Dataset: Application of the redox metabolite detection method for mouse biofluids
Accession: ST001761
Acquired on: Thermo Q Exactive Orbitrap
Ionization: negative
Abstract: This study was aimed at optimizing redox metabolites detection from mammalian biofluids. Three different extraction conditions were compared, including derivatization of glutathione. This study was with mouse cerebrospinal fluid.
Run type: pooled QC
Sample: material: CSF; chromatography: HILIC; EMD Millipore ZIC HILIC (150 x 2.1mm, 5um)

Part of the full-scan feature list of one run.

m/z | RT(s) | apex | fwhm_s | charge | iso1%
94.979 | 831 | 3.3e4 | 9 | - | -
298.919 | 831 | 3.2e4 | 10 | - | -
194.909 | 831 | 2.9e4 | 13 | - | -
288.891 | 831 | 2.4e4 | 8 | - | -
168.015 | 831 | 2.4e4 | 13 | - | -
284.273 | 831 | 2.2e4 | 10 | - | -
86.000 | 834 | 2.2e5 | 7 | - | -
122.970 | 836 | 1.1e5 | 19 | - | -
283.269 | 836 | 9.2e4 | 54 | 1 | 23
258.928 | 836 | 5.2e4 | 11 | - | -
254.928 | 836 | 4.0e4 | 9 | - | -
280.914 | 836 | 2.9e4 | 11 | - | -
128.038 | 838 | 1.6e5 | 16 | - | -
146.970 | 838 | 1.3e5 | 6 | - | -
206.955 | 838 | 9.4e4 | 9 | - | -
198.007 | 838 | 7.9e4 | 57 | - | -
310.883 | 838 | 3.1e4 | 54 | - | -
312.923 | 838 | 2.9e4 | 14 | - | -
320.906 | 838 | 2.5e4 | 11 | - | -
135.033 | 840 | 3.0e5 | 12 | - | -
165.044 | 840 | 2.7e5 | 23 | - | -
257.987 | 840 | 2.6e5 | 4 | - | -
90.974 | 840 | 2.0e5 | 14 | - | -
100.988 | 840 | 1.9e5 | 7 | - | -
145.018 | 840 | 1.5e5 | 7 | - | -
129.095 | 840 | 1.4e5 | 12 | - | -
115.006 | 840 | 1.3e5 | 7 | - | -
169.996 | 840 | 1.3e5 | 12 | - | -
185.114 | 840 | 1.1e5 | 72 | - | -
171.105 | 840 | 1.1e5 | 74 | - | -
166.057 | 840 | 8.0e4 | 50 | - | -
259.990 | 840 | 6.7e4 | 5 | - | -
191.023 | 840 | 5.9e4 | 35 | - | -
416.957 | 840 | 5.3e4 | 4 | - | -
426.947 | 840 | 4.5e4 | 5 | - | -
93.021 | 840 | 3.6e4 | 7 | - | -
363.002 | 840 | 3.1e4 | 6 | - | -
275.020 | 840 | 2.6e4 | 5 | - | -
254.022 | 840 | 2.6e4 | 8 | - | -
199.987 | 840 | 2.6e4 | 12 | - | -
182.011 | 842 | 6.7e4 | 279 | - | -
74.995 | 842 | 4.3e4 | 7 | - | -
166.026 | 842 | 2.2e4 | 27 | - | -
262.160 | 843 | 2.6e4 | 9 | - | -
101.063 | 845 | 1.3e5 | 5 | - | -
237.131 | 845 | 8.6e4 | 13 | - | -
235.173 | 845 | 7.1e4 | 44 | - | -
298.920 | 845 | 3.2e4 | 7 | - | -
276.937 | 845 | 2.9e4 | 17 | - | -
169.125 | 845 | 2.8e4 | 89 | - | -
306.994 | 846 | 2.1e5 | 3 | - | -
257.988 | 846 | 7.7e4 | 3 | - | -
365.000 | 846 | 3.8e4 | 3 | - | -
121.032 | 846 | 2.7e5 | 15 | - | -
86.001 | 846 | 2.1e5 | 6 | - | -
227.204 | 846 | 1.0e5 | 4 | - | -
173.959 | 846 | 5.7e4 | 225 | - | -
220.940 | 846 | 3.2e4 | 17 | - | -
280.911 | 846 | 2.6e4 | 11 | - | -
165.021 | 848 | 2.0e5 | 65 | - | -
154.950 | 848 | 1.3e5 | 8 | - | -
180.959 | 848 | 9.9e4 | 211 | 1 | 17
177.094 | 848 | 9.1e4 | 81 | - | -
213.189 | 848 | 4.6e4 | 51 | - | -
297.161 | 848 | 3.4e4 | 16 | - | -
228.209 | 848 | 3.1e4 | 17 | - | -
76.971 | 849 | 1.7e5 | 9 | - | -
128.999 | 849 | 1.1e5 | 39 | - | -
138.023 | 849 | 1.0e5 | 16 | - | -
171.068 | 849 | 3.8e4 | 318 | - | -
238.893 | 849 | 2.8e4 | 3 | - | -
176.031 | 851 | 2.2e5 | 6 | - | -
199.173 | 851 | 2.0e5 | 9 | - | -
89.026 | 851 | 1.8e5 | 11 | - | -
162.962 | 851 | 1.4e5 | 69 | - | -
205.161 | 851 | 6.7e4 | 279 | - | -
105.991 | 851 | 3.9e4 | 38 | - | -
350.876 | 851 | 3.0e4 | 6 | - | -
251.020 | 851 | 2.6e4 | 4 | - | -
114.021 | 851 | 2.3e4 | 47 | - | -
254.020 | 852 | 2.5e4 | 6 | - | -
306.990 | 852 | 1.5e5 | 5 | - | -
257.986 | 852 | 7.1e4 | 5 | - | -
89.026 | 854 | 2.1e5 | 9 | - | -
128.038 | 854 | 1.7e5 | 9 | - | -
154.949 | 854 | 1.4e5 | 77 | - | -
145.101 | 854 | 4.5e4 | 19 | - | -
233.158 | 855 | 1.0e5 | 54 | 1 | 16
129.057 | 855 | 7.8e4 | 288 | - | -
179.057 | 855 | 3.5e4 | 202 | - | -
169.100 | 855 | 2.2e4 | 33 | - | -
121.031 | 857 | 2.9e5 | 18 | - | -
135.032 | 857 | 2.9e5 | 23 | 1 | 5
165.043 | 857 | 2.7e5 | 26 | - | -
220.182 | 857 | 2.2e5 | 43 | - | -
228.935 | 857 | 1.9e5 | 41 | - | -
222.917 | 857 | 1.8e5 | 144 | - | -
227.205 | 857 | 1.6e5 | 54 | - | -
297.052 | 857 | 1.2e5 | 54 | 1 | 21
147.032 | 857 | 1.1e5 | 27 | - | -
